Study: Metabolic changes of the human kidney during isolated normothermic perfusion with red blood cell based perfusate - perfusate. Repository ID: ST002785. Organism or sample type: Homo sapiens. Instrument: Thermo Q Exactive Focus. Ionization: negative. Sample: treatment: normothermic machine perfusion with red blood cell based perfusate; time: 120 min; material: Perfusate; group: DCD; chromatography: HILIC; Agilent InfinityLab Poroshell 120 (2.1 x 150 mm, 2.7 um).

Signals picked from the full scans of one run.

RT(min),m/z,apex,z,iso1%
15.70,125.900,4.1e4,-,-
15.71,119.070,4.4e4,-,-
15.71,175.004,3.9e4,-,-
15.71,221.066,3.3e4,-,-
15.72,116.071,4.5e4,-,-
15.72,174.908,3.7e4,-,-
15.73,174.893,1.4e5,-,-
15.75,76.970,6.0e4,-,-
15.78,358.905,4.7e4,-,-
15.79,88.988,1.5e5,-,-
15.79,85.029,5.5e4,-,-
15.81,78.958,1.8e5,-,-
15.82,140.986,7.1e4,-,-
15.84,174.907,4.2e4,-,-
15.84,125.900,3.9e4,-,-
15.85,78.958,1.7e5,-,-
15.85,90.027,5.0e4,-,-
15.88,76.970,6.4e4,-,-
15.90,115.007,2.1e5,1,6
15.92,174.899,4.5e4,-,-
15.93,118.999,4.2e4,-,-
15.93,174.893,1.7e5,-,-
15.96,78.958,1.7e5,-,-
15.97,174.895,1.7e5,-,-
15.97,119.000,5.3e4,-,-
15.98,76.970,6.5e4,-,-
15.98,119.070,5.6e4,-,-
15.99,125.900,3.3e4,-,-
15.99,183.130,1.5e5,-,-
16.00,174.892,1.3e5,-,-
16.01,115.007,2.0e5,-,-
16.02,140.120,5.9e4,-,-
16.03,78.958,1.7e5,-,-
16.05,185.140,7.4e4,-,-
16.05,179.056,3.0e4,-,-
16.07,175.022,5.2e4,-,-
16.08,115.007,1.9e5,-,-
16.10,131.071,5.7e4,-,-
16.10,125.900,3.5e4,-,-
16.11,78.958,1.7e5,-,-
16.11,119.070,4.9e4,-,-
16.11,76.970,6.8e4,-,-
16.12,115.007,1.9e5,-,-
16.14,175.017,1.4e5,-,-
16.15,196.903,4.8e4,-,-
16.16,125.900,3.2e4,-,-
16.18,92.034,2.5e5,-,-
16.18,125.900,3.5e4,-,-
16.19,174.899,4.6e4,-,-
16.19,228.008,3.1e4,-,-
16.20,185.154,3.3e4,-,-
16.21,111.008,6.4e4,-,-
16.21,175.021,3.2e4,-,-
16.21,125.900,3.1e4,-,-
16.24,78.958,1.7e5,-,-
16.26,116.071,5.0e4,-,-
16.28,175.018,1.7e5,-,-
16.28,119.070,5.2e4,-,-
16.30,174.895,1.6e5,-,-
16.30,76.970,5.9e4,-,-
16.30,119.000,5.1e4,-,-
16.31,78.958,1.6e5,-,-
16.31,174.899,3.8e4,-,-
16.32,146.101,7.9e4,-,-
16.33,174.893,1.3e5,-,-
16.34,76.970,5.7e4,-,-
16.37,119.069,5.5e4,-,-
16.38,175.020,1.3e5,-,-
16.38,119.070,4.0e4,-,-
16.39,125.900,4.0e4,-,-
16.40,115.007,2.1e5,-,-
16.40,175.005,3.7e4,-,-
16.40,174.907,3.4e4,-,-
16.43,78.958,1.6e5,-,-
16.43,174.894,1.6e5,-,-
16.43,118.999,5.3e4,-,-
16.44,76.970,6.6e4,-,-
16.49,119.000,5.1e4,-,-
16.49,119.070,4.7e4,-,-
16.49,174.899,3.9e4,-,-
16.50,174.892,1.1e5,-,-
16.51,140.986,8.7e4,-,-
16.53,78.959,1.0e5,-,-
16.54,136.991,6.6e4,-,-
16.55,125.900,3.7e4,-,-
16.55,175.006,3.0e4,-,-
16.56,174.899,6.4e4,-,-
16.58,92.034,2.5e5,-,-
16.58,78.958,1.8e5,-,-
16.58,119.000,5.3e4,-,-
16.60,115.007,1.9e5,-,-
16.61,162.982,8.7e4,-,-
16.65,130.060,3.4e4,-,-
16.65,175.019,1.6e5,-,-
16.66,119.070,5.1e4,-,-
16.67,174.893,1.2e5,-,-
16.67,118.999,4.6e4,-,-
16.70,115.007,1.9e5,-,-
16.71,175.018,1.5e5,-,-
16.71,174.892,7.9e4,-,-
16.71,174.899,4.6e4,-,-
16.72,78.958,1.6e5,-,-
16.73,125.900,3.7e4,-,-
16.77,78.958,1.2e5,-,-
16.77,76.970,6.5e4,-,-
16.79,78.958,1.5e5,-,-
16.79,117.056,3.6e4,-,-
16.81,122.033,3.5e4,-,-
16.81,174.907,3.2e4,-,-
16.82,119.069,5.6e4,-,-
16.82,78.959,9.7e4,-,-
16.82,143.071,8.9e4,-,-
16.82,174.899,5.3e4,-,-
16.84,174.893,1.4e5,-,-
16.84,76.970,6.6e4,-,-
16.84,125.900,3.8e4,-,-
16.85,175.020,1.1e5,-,-
16.85,119.001,4.7e4,-,-
16.88,115.007,1.9e5,1,5
16.89,118.999,5.2e4,-,-
16.89,125.900,3.7e4,-,-
16.90,78.958,1.7e5,-,-
16.91,78.958,1.1e5,-,-
16.93,115.007,2.0e5,-,-
16.95,125.900,3.0e4,-,-
16.96,92.034,2.7e5,-,-
16.96,119.068,4.1e4,-,-
16.96,305.875,3.5e4,-,-
17.00,130.060,3.2e4,-,-
17.01,78.958,1.4e5,-,-
17.02,119.000,5.2e4,-,-
17.02,120.035,1.5e5,-,-
17.02,125.900,4.1e4,-,-
17.03,175.016,1.1e5,-,-
17.03,119.068,3.9e4,-,-
17.05,174.895,1.5e5,-,-
17.06,78.958,1.3e5,-,-
17.07,174.892,7.1e4,-,-
17.08,175.018,1.4e5,-,-
17.09,130.060,3.1e4,-,-
17.09,78.958,1.5e5,-,-
17.10,76.970,6.8e4,-,-
17.13,118.999,5.3e4,-,-
17.14,124.040,6.7e4,-,-
17.14,125.900,3.3e4,-,-
17.14,175.020,1.3e5,-,-
17.16,115.007,2.0e5,-,-
17.16,130.060,2.9e4,-,-
17.19,136.991,6.5e4,-,-
17.20,119.069,5.3e4,-,-
17.20,125.900,3.5e4,-,-
17.21,115.040,1.5e5,1,9
17.21,174.893,1.4e5,-,-
17.24,78.958,1.5e5,-,-
17.25,174.896,1.4e5,-,-
17.26,78.959,9.0e4,-,-
17.27,130.060,3.1e4,-,-
17.28,78.958,1.4e5,-,-
17.29,118.999,4.3e4,-,-
17.30,119.070,5.4e4,-,-
17.32,175.018,1.4e5,-,-
17.33,174.893,1.5e5,-,-
17.34,78.958,1.4e5,-,-
17.35,76.970,7.6e4,-,-
17.37,174.894,1.4e5,-,-
17.37,119.000,5.3e4,-,-
17.38,125.900,3.9e4,-,-
17.40,78.959,1.1e5,-,-
17.40,76.970,5.6e4,-,-
17.43,113.024,3.1e4,-,-
17.45,76.970,6.6e4,-,-
17.46,78.958,1.4e5,-,-
17.46,105.019,1.4e5,-,-
17.46,119.000,5.2e4,-,-
17.47,130.060,2.9e4,-,-
17.51,175.021,5.5e4,-,-
17.53,174.893,1.2e5,-,-
17.54,78.958,1.5e5,-,-
17.54,125.900,3.2e4,-,-
17.55,175.018,1.4e5,-,-
17.55,119.069,5.2e4,-,-
17.61,118.999,5.4e4,-,-
17.62,78.958,1.4e5,-,-
17.62,76.970,6.5e4,-,-
17.65,76.970,6.0e4,-,-
17.65,174.895,1.4e5,-,-
17.66,78.958,1.6e5,-,-
17.67,125.900,3.1e4,-,-
17.68,76.970,6.6e4,-,-
17.69,175.018,1.3e5,-,-
17.69,174.892,7.7e4,-,-
17.69,124.040,5.8e4,-,-
17.70,119.070,5.5e4,-,-
17.72,119.001,5.1e4,-,-
17.73,78.958,1.5e5,-,-
17.74,175.020,1.1e5,-,-
17.74,119.070,4.2e4,-,-
17.74,125.900,3.1e4,-,-
17.74,76.970,6.0e4,-,-
17.75,115.007,2.0e5,-,-
